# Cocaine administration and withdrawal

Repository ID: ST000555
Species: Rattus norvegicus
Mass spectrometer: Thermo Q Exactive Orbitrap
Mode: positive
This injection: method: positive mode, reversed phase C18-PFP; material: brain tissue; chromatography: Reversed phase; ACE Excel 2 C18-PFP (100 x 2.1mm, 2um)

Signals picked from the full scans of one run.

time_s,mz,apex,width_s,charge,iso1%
194,770.6,4.0e4,3,1,71
194,612.3,4.0e4,5,-,-
194,914.2,3.4e4,4,-,-
194,818.3,3.2e4,3,-,-
194,513.9,3.1e4,3,-,-
194,789.0,3.1e4,5,-,-
194,714.6,6.7e4,3,-,-
194,723.3,5.2e4,4,-,-
194,911.9,4.9e4,5,-,-
194,808.7,4.7e4,3,-,-
194,705.0,3.8e4,2,-,-
194,900.3,3.4e4,3,-,-
194,607.1,3.2e4,4,-,-
194,697.8,3.1e4,6,-,-
194,316.2,3.0e4,2,-,-
194,792.9,3.0e4,3,-,-
195,718.5,1.2e5,3,-,-
195,315.2,6.3e4,2,-,-
195,678.3,4.7e4,5,-,-
195,550.4,3.7e4,2,-,-
195,601.1,3.0e4,3,-,-
195,820.3,2.9e4,4,-,-
195,892.5,1.2e5,2,-,-
195,638.4,4.6e4,3,-,-
195,642.0,3.6e4,3,1,67
195,804.1,3.3e4,2,1,66
195,861.2,9.4e4,3,-,-
195,194.1,6.9e4,4,-,-
195,746.3,6.6e4,3,-,-
195,727.5,3.8e4,3,-,-
195,328.2,3.2e4,3,-,-
195,743.9,3.0e4,3,-,-
195,859.1,2.9e4,3,-,-
196,688.8,8.7e4,2,-,-
196,177.0,5.8e4,5,-,-
196,745.9,5.7e4,3,-,-
196,698.1,3.4e4,3,1,48
196,964.2,2.9e4,3,-,-
196,903.2,7.4e4,3,-,-
196,666.6,7.2e4,2,-,-
196,248.1,5.4e4,2,-,-
196,667.3,5.0e4,4,1,49
196,872.6,4.3e4,4,1,86
196,654.8,3.7e4,2,-,-
197,291.2,4.1e4,3,-,-
197,872.3,3.7e4,3,-,-
197,275.3,3.0e4,3,-,-
197,871.3,2.9e4,5,-,-
197,732.7,1.2e5,3,-,-
197,901.4,1.1e5,3,-,-
197,730.9,7.2e4,3,-,-
197,174.2,3.6e4,34,-,-
197,900.6,3.4e4,3,-,-
197,295.1,3.4e4,3,-,-
197,329.9,3.4e4,3,-,-
197,865.4,3.3e4,2,-,-
197,840.5,3.1e4,5,-,-
197,768.0,2.9e4,2,-,-
198,95.8,9.9e4,4,-,-
198,733.0,7.5e4,3,-,-
198,760.2,3.7e4,2,-,-
198,147.2,3.5e4,37,-,-
198,744.2,3.4e4,4,-,-
198,128.2,3.1e4,12,-,-
198,621.7,7.8e4,2,-,-
198,218.2,7.8e4,2,-,-
198,303.3,5.1e4,2,-,-
198,522.3,3.5e4,4,1,36
198,833.7,3.0e4,2,-,-
199,462.4,5.6e4,2,-,-
199,803.7,4.1e4,2,-,-
199,831.9,2.9e4,5,-,-
199,779.2,2.9e4,2,-,-
199,918.1,7.4e4,3,1,49
199,278.1,5.4e4,2,-,-
199,769.6,5.4e4,3,-,-
199,913.5,3.9e4,4,-,-
199,123.1,3.6e4,5,-,-
199,540.5,3.4e4,2,-,-
200,197.1,9.9e4,4,-,-
200,914.1,6.4e4,3,-,-
200,141.2,4.4e4,14,-,-
200,280.2,4.3e4,3,-,-
200,213.1,4.2e4,11,-,-
200,333.3,4.1e4,2,-,-
200,105.1,3.7e4,45,-,-
200,761.8,3.7e4,4,-,-
200,969.6,3.3e4,2,-,-
200,726.7,3.0e4,4,-,-
200,833.0,2.9e4,3,-,-
200,782.4,1.1e5,2,1,31
200,769.0,7.4e4,3,1,45
200,214.0,7.1e4,4,-,-
200,934.3,5.3e4,2,-,-
200,814.3,3.8e4,4,-,-
200,807.7,3.6e4,3,-,-
200,350.2,3.4e4,3,-,-
200,812.2,3.1e4,5,1,76
200,117.2,2.9e4,18,-,-
200,813.6,4.9e4,3,-,-
200,265.2,3.6e4,3,-,-
201,924.7,1.4e5,2,-,-
201,317.3,3.6e4,3,-,-
201,902.7,3.4e4,3,-,-
201,867.5,2.9e4,4,-,-
201,789.1,8.5e4,3,-,-
201,804.1,5.8e4,3,1,50
201,702.7,5.5e4,2,-,-
201,378.2,5.0e4,2,1,34
201,175.0,4.5e4,20,-,-
201,826.0,3.1e4,4,-,-
201,637.3,2.9e4,2,-,-
202,839.3,1.2e5,1,1,33
202,802.5,8.7e4,3,-,-
202,788.6,6.6e4,3,-,-
202,377.3,5.8e4,2,-,-
202,707.3,3.8e4,3,-,-
202,894.9,3.1e4,5,-,-
202,918.7,2.9e4,3,-,-
202,803.5,9.1e4,2,-,-
202,896.7,7.5e4,3,1,34
202,645.1,6.3e4,2,-,-
202,841.0,4.3e4,3,-,-
202,949.5,3.8e4,3,1,70
202,787.8,3.0e4,3,-,-
202,835.3,3.0e4,5,-,-
203,877.9,8.1e4,3,1,35
203,896.2,7.7e4,3,-,-
203,95.7,6.6e4,4,-,-
203,793.3,3.6e4,4,-,-
203,679.3,3.2e4,2,-,-
203,617.5,3.0e4,3,-,-
203,756.7,1.0e5,3,1,25
203,184.2,8.5e4,2,-,-
203,874.6,5.9e4,3,1,60
203,292.2,4.0e4,2,-,-
203,770.9,3.4e4,4,-,-
203,859.7,3.2e4,5,1,66
203,940.6,3.2e4,4,-,-
203,881.0,3.2e4,2,-,-
203,244.2,4.0e4,2,-,-
203,656.4,3.5e4,4,-,-
203,778.2,2.8e4,7,-,-
204,979.2,5.9e4,2,-,-
204,584.5,3.4e4,2,-,-
204,827.0,3.0e4,7,-,-
204,967.6,3.0e4,3,-,-
204,881.7,5.3e4,4,-,-
204,372.2,4.4e4,3,-,-
204,847.2,3.4e4,7,-,-
204,355.3,3.2e4,3,-,-
204,473.9,3.0e4,2,-,-
205,263.9,1.3e5,2,-,-
205,882.3,6.2e4,8,-,-
205,923.3,4.5e4,5,-,-
205,964.4,3.1e4,2,-,-
205,939.7,3.1e4,4,-,-
205,945.4,3.0e4,5,-,-
205,849.6,2.8e4,2,-,-
205,740.3,3.1e4,7,-,-
206,974.8,4.9e4,3,1,60
206,918.2,4.5e4,3,-,-
206,948.8,3.3e4,4,-,-
206,929.8,3.0e4,5,-,-
206,765.3,2.9e4,11,-,-
206,876.9,6.2e4,2,-,-
206,208.2,5.5e4,3,-,-
206,887.8,4.2e4,6,-,-
206,927.8,4.0e4,6,-,-
206,258.2,3.6e4,3,-,-
206,638.4,3.2e4,2,-,-
206,719.5,7.2e4,3,1,39
206,884.3,5.5e4,1,-,-
206,895.8,3.6e4,2,-,-
206,725.7,3.4e4,8,-,-
206,708.3,3.3e4,2,-,-
206,935.9,3.0e4,4,-,-
206,99.2,2.9e4,13,-,-
207,870.6,1.2e5,2,-,-
207,696.8,9.8e4,3,-,-
207,911.8,7.0e4,3,-,-
207,872.7,5.1e4,3,1,69
207,700.7,3.7e4,2,1,58
207,941.1,3.5e4,3,-,-
207,958.5,3.3e4,2,1,54
207,699.5,3.3e4,5,-,-
207,888.3,3.1e4,4,-,-
207,130.2,1.1e5,2,-,-
207,166.2,1.0e5,3,-,-
207,929.0,5.4e4,4,-,-
207,886.6,4.2e4,7,-,-
207,922.0,4.1e4,2,-,-
207,743.3,3.7e4,2,-,-
207,838.6,3.7e4,4,-,-
207,612.7,3.5e4,3,-,-
207,326.6,3.4e4,2,-,-
207,918.9,3.3e4,2,-,-
207,889.5,3.3e4,4,-,-
207,318.2,3.0e4,4,-,-
208,580.1,9.4e4,2,1,52
